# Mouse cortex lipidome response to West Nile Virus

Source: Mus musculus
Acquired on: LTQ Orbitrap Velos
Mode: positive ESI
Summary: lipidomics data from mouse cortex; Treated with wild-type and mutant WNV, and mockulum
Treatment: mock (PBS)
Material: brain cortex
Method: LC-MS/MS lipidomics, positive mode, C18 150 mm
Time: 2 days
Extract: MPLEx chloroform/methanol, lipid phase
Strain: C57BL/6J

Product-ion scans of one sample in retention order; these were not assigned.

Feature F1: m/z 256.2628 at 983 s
126.169(81);
171.150(53);
179.080(168);
195.165(87);
196.061(103);
200.226(158);
209.151(91);
210.196(149);
212.095(97);
215.212(75);
220.182(311);
221.065(123);
238.261(1000);
239.082(669)

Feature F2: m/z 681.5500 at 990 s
259.295(146);
276.282(300);
277.156(248);
278.339(339);
282.177(601);
294.220(1000);
352.349(361);
353.258(139);
496.421(179);
525.477(164);
569.444(151);
605.593(299);
623.567(346);
663.359(265)

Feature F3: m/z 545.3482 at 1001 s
184.037(341);
185.062(95);
447.333(77);
452.420(80);
459.266(193);
460.115(110);
482.328(119);
485.249(620);
487.356(96);
499.355(124);
500.370(136);
501.180(86);
527.422(1000);
528.335(445)

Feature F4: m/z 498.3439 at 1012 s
104.107(59);
184.073(1000);
185.076(416);
186.077(321);
480.335(29);
498.348(30)

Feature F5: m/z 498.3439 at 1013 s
184.028(732);
184.995(342);
186.005(282);
478.364(45);
480.365(1000);
481.266(32)

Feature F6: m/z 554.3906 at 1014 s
327.256(26);
413.267(319);
496.351(1000);
498.325(25);
509.429(185);
536.454(44);
537.357(27)

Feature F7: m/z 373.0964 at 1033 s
111.044(34);
145.849(30);
187.096(99);
244.077(33);
268.996(70);
283.261(173);
284.267(91);
285.008(223);
286.010(128);
287.006(1000);
301.060(66);
321.214(31);
341.034(44);
357.066(456)

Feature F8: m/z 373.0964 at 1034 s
147.153(139);
187.227(447);
203.164(62);
215.234(159);
227.112(225);
283.320(1000);
287.076(55);
291.090(124);
327.137(125);
328.812(61);
331.326(64);
355.211(250);
356.051(279);
357.201(834)

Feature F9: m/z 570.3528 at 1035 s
183.967(543);
293.220(36);
300.115(33);
311.136(41);
371.185(67);
385.254(611);
465.289(27);
509.355(67);
518.289(29);
525.443(58);
551.407(72);
552.337(1000);
553.404(892);
570.349(95)

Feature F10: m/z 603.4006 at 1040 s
95.085(45);
97.101(22);
104.107(24);
109.101(30);
121.101(40);
135.116(30);
146.981(513);
203.007(45);
262.081(31);
265.252(20);
313.273(220);
459.246(1000);
518.320(583)

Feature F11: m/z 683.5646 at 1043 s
198.097(377);
202.030(287);
228.132(288);
230.118(491);
256.105(563);
280.202(942);
294.227(946);
296.244(538);
354.312(456);
498.407(407);
580.324(374);
607.578(968);
625.520(1000);
665.610(457)

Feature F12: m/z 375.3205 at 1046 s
93.085(99);
107.051(184);
111.049(97);
125.061(246);
135.000(409);
142.046(150);
153.032(188);
155.062(186);
170.055(170);
171.054(77);
172.070(550);
188.045(1000);
216.073(191);
217.157(138)

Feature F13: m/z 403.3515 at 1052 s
122.991(57);
176.798(43);
283.262(336);
284.266(1000);
292.905(50);
337.109(53);
358.033(59)

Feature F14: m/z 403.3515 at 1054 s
255.092(66);
283.322(438);
284.293(1000);
298.069(51);
311.312(115);
329.084(768);
344.163(51);
345.212(91);
347.015(55);
358.336(479);
359.287(61);
367.221(63);
385.273(475);
386.261(127)

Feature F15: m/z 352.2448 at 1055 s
164.062(58);
165.146(742);
193.120(542);
194.048(897);
200.079(63);
210.091(366);
238.106(135);
239.214(211);
270.165(170);
282.261(134);
306.176(1000);
334.161(55);
335.357(193);
350.325(166)

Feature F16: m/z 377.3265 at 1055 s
91.999(43);
109.101(72);
128.953(125);
133.085(73);
178.042(153);
204.057(105);
216.162(50);
222.068(84);
233.083(689);
278.166(195);
341.260(62);
345.210(59);
359.224(1000);
360.210(143)

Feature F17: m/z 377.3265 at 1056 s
125.143(108);
135.068(181);
136.049(234);
171.119(88);
172.144(262);
173.159(174);
174.182(187);
188.146(277);
189.114(275);
190.077(380);
195.075(181);
217.214(86);
218.217(91);
359.240(1000)

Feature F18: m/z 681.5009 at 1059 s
184.105(255);
261.329(197);
292.248(158);
294.317(900);
296.093(178);
352.223(355);
525.501(195);
540.386(273);
561.530(157);
583.563(174);
605.528(347);
623.036(303);
623.636(570);
663.495(1000)

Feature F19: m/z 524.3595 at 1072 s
104.107(47);
124.999(21);
184.073(1000);
185.076(332);
186.077(238)

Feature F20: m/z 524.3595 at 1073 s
183.993(612);
185.010(224);
185.986(198);
339.343(32);
479.404(20);
496.432(24);
504.492(29);
506.368(1000);
507.193(21)

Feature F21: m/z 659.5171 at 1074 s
373.197(143);
403.130(95);
460.336(293);
474.480(111);
518.415(329);
519.447(1000);
543.236(88);
556.285(190);
598.723(96);
601.399(111);
613.448(120);
641.355(446);
642.529(797);
650.544(91)

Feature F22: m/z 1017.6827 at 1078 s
104.107(190);
184.073(1000);
478.328(46);
496.339(219);
522.355(49)

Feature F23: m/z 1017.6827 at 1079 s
478.358(160);
496.357(915);
504.379(113);
510.398(94);
521.521(20);
522.378(1000);
536.384(54);
625.499(422);
679.446(72);
958.667(26)

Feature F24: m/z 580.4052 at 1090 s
183.982(1000);
184.987(22);
439.382(73);
477.262(31);
520.419(30);
522.378(616);
550.136(79);
562.248(58);
571.360(39);
572.244(31)

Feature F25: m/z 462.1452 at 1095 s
95.086(77);
133.178(50);
134.999(44);
146.982(55);
149.044(69);
183.074(44);
184.073(91);
290.283(1000);
308.294(749);
341.017(177);
359.027(385);
378.883(51);
388.263(133);
444.286(247)

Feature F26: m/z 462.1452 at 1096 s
216.139(30);
247.159(72);
290.223(27);
295.244(26);
308.283(304);
441.259(24);
443.353(32);
444.278(1000);
445.175(623)

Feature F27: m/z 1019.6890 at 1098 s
104.107(189);
105.110(28);
184.073(1000);
185.077(161);
186.077(43);
496.339(88);
497.342(105);
498.344(59);
523.357(29)

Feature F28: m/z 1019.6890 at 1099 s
478.378(139);
479.356(160);
496.372(961);
497.372(852);
498.376(170);
505.396(107);
511.429(97);
522.389(906);
523.382(1000);
524.400(164);
625.513(378);
626.495(571);
627.468(107);
680.453(93)

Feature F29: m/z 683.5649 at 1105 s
172.133(212);
198.128(240);
210.063(168);
228.105(164);
256.256(219);
269.241(183);
280.282(575);
294.169(1000);
296.334(143);
354.394(240);
386.301(298);
607.530(473);
625.470(921);
665.421(141)

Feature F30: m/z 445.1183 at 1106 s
265.166(25);
340.977(43);
367.313(32);
385.263(47);
400.137(26);
427.393(29);
429.069(1000)
